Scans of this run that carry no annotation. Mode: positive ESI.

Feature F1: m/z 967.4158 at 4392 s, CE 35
949.584	999
948.423	699
935.093	442
906.181	120
899.491	366
895.134	195
879.740	639
878.651	190
844.521	154
841.080	139
838.428	251
834.684	268
832.766	460
819.371	689
805.796	225
800.452	200
776.006	317
773.581	189
732.092	155
730.378	181
715.266	372
699.618	569
685.750	373
670.163	254
668.665	139
656.145	166
639.531	239
627.326	402
601.836	358
590.680	292
513.304	243
480.253	167
479.369	313
461.341	322
417.263	288
366.040	152

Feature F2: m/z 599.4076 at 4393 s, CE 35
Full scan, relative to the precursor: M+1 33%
583.523	110
582.538	688
565.436	40
564.458	87
509.477	256
508.414	999
507.511	320
494.263	59
442.324	75
416.510	43
378.384	45
360.446	59
233.193	44
222.222	78
221.197	147
209.157	51

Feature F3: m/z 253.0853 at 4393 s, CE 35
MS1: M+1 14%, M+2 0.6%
251.154	68
239.160	147
238.109	124
225.188	110
182.229	51
168.971	53
152.024	229
150.985	999
128.966	129

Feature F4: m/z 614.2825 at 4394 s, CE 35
604.396	94
597.336	100
596.543	786
595.424	999
594.803	102
590.759	112
585.958	76
581.387	131
577.609	91
571.709	207
570.763	192
568.122	221
567.281	77
555.345	151
554.505	93
553.362	144
532.441	170
488.178	96
487.443	442
461.400	132
460.371	82
455.524	80
442.933	102
441.414	143
430.495	116
423.252	78
414.318	297
413.509	124
401.404	78
381.324	104
362.137	260
361.150	294
344.072	300
310.355	173
309.181	93
253.280	541

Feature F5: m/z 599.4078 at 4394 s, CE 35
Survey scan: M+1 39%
583.533	114
582.469	567
564.548	94
509.426	205
508.451	999
507.418	205
494.447	57
442.479	45
392.417	49
378.276	52
233.110	40
222.196	75
221.086	109
209.205	44

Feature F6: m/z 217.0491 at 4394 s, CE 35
201.992	999
188.969	72
173.015	144

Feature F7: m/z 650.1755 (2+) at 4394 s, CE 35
524.363	999
519.157	133
398.078	62
271.103	247

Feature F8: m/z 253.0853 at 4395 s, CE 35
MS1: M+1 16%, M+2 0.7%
251.176	51
238.085	184
225.122	165
169.116	66
152.045	301
150.953	999
129.030	141

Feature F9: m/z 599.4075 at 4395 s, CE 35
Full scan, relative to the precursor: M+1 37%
583.613	143
582.487	658
564.476	125
509.529	235
508.436	999
507.547	268
494.421	40
490.397	59
442.463	52
392.353	50
378.402	46
365.314	46
364.369	44
360.370	41
233.070	42
222.093	64
221.015	158

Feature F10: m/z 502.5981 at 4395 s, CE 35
493.394	432
488.350	107
485.684	124
484.493	999
480.399	203
478.505	142
473.506	150
472.087	130
459.202	139
457.279	91
455.981	272
445.366	219
444.225	243
442.797	86
437.424	107
429.299	86
422.234	218
419.314	318
413.122	96
407.333	174
397.210	164
389.390	221
388.371	203
381.360	117
377.410	132
363.310	112
353.142	100
352.197	84
339.068	217
317.374	116
307.176	179
264.911	222
253.173	232
223.788	224
217.091	130
147.973	127

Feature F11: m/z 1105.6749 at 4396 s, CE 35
1101.761	999
1087.112	673
1059.281	205
976.691	176
958.427	527
944.836	193
943.343	588
907.572	337
877.376	168
855.104	773
849.333	120
807.724	345
780.442	228
618.562	279
579.212	228
560.338	542

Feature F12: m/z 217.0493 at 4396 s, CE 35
202.054	999
189.104	72
172.987	129

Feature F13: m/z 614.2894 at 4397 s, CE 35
605.009	218
597.174	160
596.241	581
595.393	999
593.180	99
583.365	328
582.380	110
581.139	121
579.264	86
577.692	195
568.132	113
548.616	143
547.130	120
544.237	123
503.442	101
502.476	253
494.474	136
491.146	127
482.567	110
438.671	215
432.074	149
419.791	103
401.410	107
379.894	90
375.369	160
362.225	221
361.166	165
343.831	195
322.221	85
316.287	104
300.239	94
295.192	99
290.298	97
254.254	84
253.122	309
194.069	85

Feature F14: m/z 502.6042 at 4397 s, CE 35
493.138	358
488.503	115
485.475	489
484.563	999
477.187	330
475.444	231
474.558	128
472.306	98
468.497	110
466.960	319
459.415	147
445.016	272
435.292	367
429.469	149
428.411	296
388.214	103
376.909	185
376.172	291
373.658	463
368.691	121
350.196	185
336.341	112
333.348	139
319.365	286
313.047	113
305.212	138
303.115	130
275.118	223
267.164	108
265.053	104
256.138	122
244.019	97
241.175	200
197.911	100
172.909	95
160.132	103

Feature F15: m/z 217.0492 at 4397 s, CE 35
201.982	999
189.053	81
173.026	149

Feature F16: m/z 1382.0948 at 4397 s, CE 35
1363.315	207
1309.091	157
1188.634	191
1187.669	999
1148.797	191
838.703	205

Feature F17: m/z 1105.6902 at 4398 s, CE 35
1087.921	999
1086.981	242
1078.435	787
1007.884	447
974.567	130
962.797	900
942.433	477
935.003	393
925.568	320
903.847	245
883.183	423
867.083	200
862.979	423
849.072	761
797.582	598
706.353	247
698.607	534
649.444	433
541.660	731

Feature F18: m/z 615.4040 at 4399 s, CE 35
597.488	793
596.440	85
579.286	248
571.096	60
533.488	137
523.480	999
489.359	61
441.409	163
439.449	88
423.290	80
407.118	100
399.339	72
393.280	150
377.413	258
363.286	136
352.189	116
333.298	74
315.142	100
313.308	60
299.257	104
289.352	84
286.289	274
279.170	67
277.226	65
273.261	82
271.243	85
267.207	66
263.287	81
261.272	71
253.149	69
251.120	61
233.091	86
221.058	198
211.216	76
209.000	71
207.099	71

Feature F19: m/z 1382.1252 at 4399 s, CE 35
1363.794	514
1319.387	376
1296.025	361
1263.921	999
1120.679	226
1007.578	338

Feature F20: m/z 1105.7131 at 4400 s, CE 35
1030.980	371
1007.390	542
992.034	553
954.875	290
943.953	999
940.545	140
939.433	791
919.179	348
905.486	499
885.739	532
853.747	825
819.922	272
813.058	97
553.609	655

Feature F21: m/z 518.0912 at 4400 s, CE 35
509.448	61
501.485	65
500.448	444
499.382	999
490.745	141
481.382	108
472.133	164
457.400	76
445.236	66
431.190	102
428.342	70
417.448	72
414.200	53
405.388	68
395.749	60
392.725	56
391.823	365
390.915	307
389.345	122
387.183	52
386.312	112
377.324	44
365.358	46
359.306	49
333.334	41
312.035	44
303.330	47
257.251	56
212.105	42
193.206	42
176.870	41

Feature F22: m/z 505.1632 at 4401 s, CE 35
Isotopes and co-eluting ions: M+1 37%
496.881	47
496.186	74
487.420	204
477.234	43
469.451	46
461.556	74
459.707	45
445.465	53
431.443	52
253.211	999
250.993	45
234.762	47

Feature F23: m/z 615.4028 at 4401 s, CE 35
597.455	976
579.485	204
557.446	72
541.460	65
533.064	109
523.448	999
505.476	93
467.418	59
441.403	242
423.481	65
417.311	70
391.211	57
378.415	81
377.290	87
373.282	66
352.400	84
315.247	78
312.148	56
307.164	58
301.307	59
299.363	99
289.298	106
287.265	97
286.272	272
285.229	101
271.069	61
265.282	65
259.208	60
253.209	71
251.210	119
249.052	71
233.190	134
225.067	58
220.980	246
207.097	60
203.074	60

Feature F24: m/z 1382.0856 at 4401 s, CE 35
1364.650	554
1337.573	971
989.509	474
855.269	999
749.452	394
730.279	545

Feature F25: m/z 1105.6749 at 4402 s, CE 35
1087.454	999
1059.971	550
1049.284	262
1043.675	569
1013.803	238
993.768	614
992.373	268
962.776	458
942.853	837
938.786	877
928.963	124
818.657	377
791.723	604
788.654	557
747.757	93
747.128	650
737.657	565
718.356	248
642.414	464
541.481	484
388.258	422

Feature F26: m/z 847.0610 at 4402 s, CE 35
829.403	444
828.393	564
815.871	109
811.682	99
810.580	52
805.892	59
805.026	130
800.732	200
792.639	66
761.405	77
751.925	57
740.432	79
735.171	59
733.600	53
724.456	83
700.958	107
698.631	72
691.460	200
689.129	86
679.636	65
665.361	96
664.191	57
639.311	89
609.293	48
595.171	315
594.099	999
581.390	130
549.378	179
543.160	54
523.326	158
515.301	49
490.064	60
451.656	47
439.168	56
437.231	91
301.238	102

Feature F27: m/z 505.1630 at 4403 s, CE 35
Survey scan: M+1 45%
496.565	86
487.313	347
486.427	72
477.427	52
417.128	73
407.969	46
407.287	43
400.956	48
337.380	61
301.212	63
253.193	999
234.949	41

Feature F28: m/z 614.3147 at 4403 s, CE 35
597.245	122
596.319	864
595.513	999
581.130	420
579.492	148
572.901	410
567.931	210
556.427	209
549.567	169
548.658	130
541.593	158
539.314	194
537.584	147
525.553	181
505.316	254
467.530	131
451.286	385
446.223	112
419.442	172
404.407	177
383.357	113
378.206	157
376.751	144
370.330	263
364.261	128
362.118	154
360.984	139
351.241	175
344.021	115
317.351	189
295.174	168
281.287	202
274.305	129
253.006	133
209.100	197
193.944	138

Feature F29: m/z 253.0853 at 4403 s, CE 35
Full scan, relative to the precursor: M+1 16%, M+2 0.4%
239.137	576
237.168	118
226.946	87
226.022	183
211.146	45
180.080	42
168.018	73
165.933	46
153.018	288
151.928	999
151.010	921
140.949	45
129.977	79
129.101	138

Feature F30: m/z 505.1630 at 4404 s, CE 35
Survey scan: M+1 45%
496.910	206
490.748	160
488.500	742
487.577	999
481.280	91
476.567	69
474.055	286
470.372	386
465.175	83
463.250	75
459.906	146
447.456	189
445.698	109
439.880	67
435.751	86
421.366	80
417.274	66
411.735	162
406.328	80
405.304	119
398.791	117
398.186	443
389.323	147
380.106	452
373.378	142
353.651	110
347.307	102
343.407	183
340.266	75
312.118	59
306.210	110
287.241	107
275.339	100
271.088	101
254.104	598
253.122	660

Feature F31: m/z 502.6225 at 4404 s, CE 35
493.316	78
487.022	84
485.327	999
484.313	414
478.827	100
474.559	70
471.327	68
467.338	157
466.215	216
459.128	100
455.936	289
442.268	194
441.650	120
439.437	376
432.921	57
430.048	299
426.101	49
419.716	60
404.252	129
402.279	98
389.383	60
381.138	114
359.268	138
358.308	144
352.080	58
339.377	151
331.363	67
269.046	140
267.251	80
265.125	74
263.857	71
263.053	120
260.142	63
202.097	79
182.076	51
170.945	67

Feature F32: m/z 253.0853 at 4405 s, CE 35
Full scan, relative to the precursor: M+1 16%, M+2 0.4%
240.081	46
239.084	329
236.927	73
227.082	60
226.206	168
214.018	49
212.133	40
198.153	96
195.196	47
186.224	43
180.164	66
168.120	67
153.096	223
152.010	991
150.961	999
129.995	81
128.965	57
103.943	40

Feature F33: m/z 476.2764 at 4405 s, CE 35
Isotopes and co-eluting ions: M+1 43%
458.375	48
335.274	999

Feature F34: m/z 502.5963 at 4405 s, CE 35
493.890	230
485.403	774
484.367	999
479.342	149
475.510	51
472.247	99
471.193	215
467.534	103
466.482	116
463.967	57
461.296	93
457.218	66
444.546	43
441.031	54
425.886	123
424.971	197
423.104	51
416.652	66
392.178	74
385.342	108
383.336	84
359.302	48
354.374	77
353.152	50
343.311	76
341.278	179
330.275	63
309.319	52
285.293	74
284.217	42
251.255	163
241.241	59
202.852	66
196.213	51
179.192	49

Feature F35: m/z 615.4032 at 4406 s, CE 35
597.451	981
596.428	100
587.327	69
579.615	140
569.298	109
533.429	176
523.496	999
505.407	76
441.395	176
407.405	161
405.228	99
391.437	77
389.700	76
388.853	67
378.398	74
377.239	134
351.667	85
319.258	76
310.987	64
303.202	64
301.204	78
287.314	110
286.270	312
284.936	138
283.168	66
273.143	86
263.295	67
261.105	66
249.229	63
247.312	67
235.244	94
233.167	129
221.105	222
208.900	81
203.074	104
197.167	64

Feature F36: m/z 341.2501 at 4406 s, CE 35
323.263	999

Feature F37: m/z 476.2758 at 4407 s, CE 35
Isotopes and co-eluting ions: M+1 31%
458.210	45
335.264	999

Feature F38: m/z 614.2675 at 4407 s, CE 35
599.293	167
597.235	228
596.517	454
595.500	999
583.317	293
581.477	363
578.978	136
578.279	209
568.251	181
567.429	263
554.090	179
546.774	103
541.392	117
502.301	168
496.926	208
489.680	102
480.092	76
449.205	101
443.433	129
438.991	78
433.226	140
415.798	113
413.255	162
411.414	109
400.195	137
388.297	170
381.857	119
357.328	76
329.276	91
327.389	85
316.143	155
315.280	143
310.380	202
289.308	146
222.243	160
193.077	94

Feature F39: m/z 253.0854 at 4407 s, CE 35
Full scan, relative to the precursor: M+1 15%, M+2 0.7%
239.921	78
239.031	319
237.291	51
227.166	65
226.097	156
219.238	59
198.104	99
195.028	46
180.104	92
166.014	54
155.995	55
153.012	216
151.966	999
150.953	999
130.000	200
129.063	66

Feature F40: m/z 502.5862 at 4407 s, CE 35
485.325	889
484.346	999
478.723	122
474.137	123
472.307	176
467.441	155
455.337	126
451.280	92
448.100	127
445.327	103
443.327	249
442.452	406
441.457	85
439.341	92
437.441	82
424.787	84
419.125	185
418.160	219
382.239	96
377.175	181
374.069	233
371.300	151
368.168	132
340.830	97
339.322	121
334.259	201
323.676	146
301.174	82
287.299	145
268.073	117
263.208	137
247.251	186
231.281	89
217.088	100
202.887	273
198.230	114

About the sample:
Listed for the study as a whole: Petroselinum crispum, blank sample
MS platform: LTQ-FT (Thermo Fisher Scientific)
Sample: organism: Petroselinum crispum; cultivar: Paramount; treatment: cultivation shelf grown; tissue: shoot
Dataset: LC-MS analysis of parsley
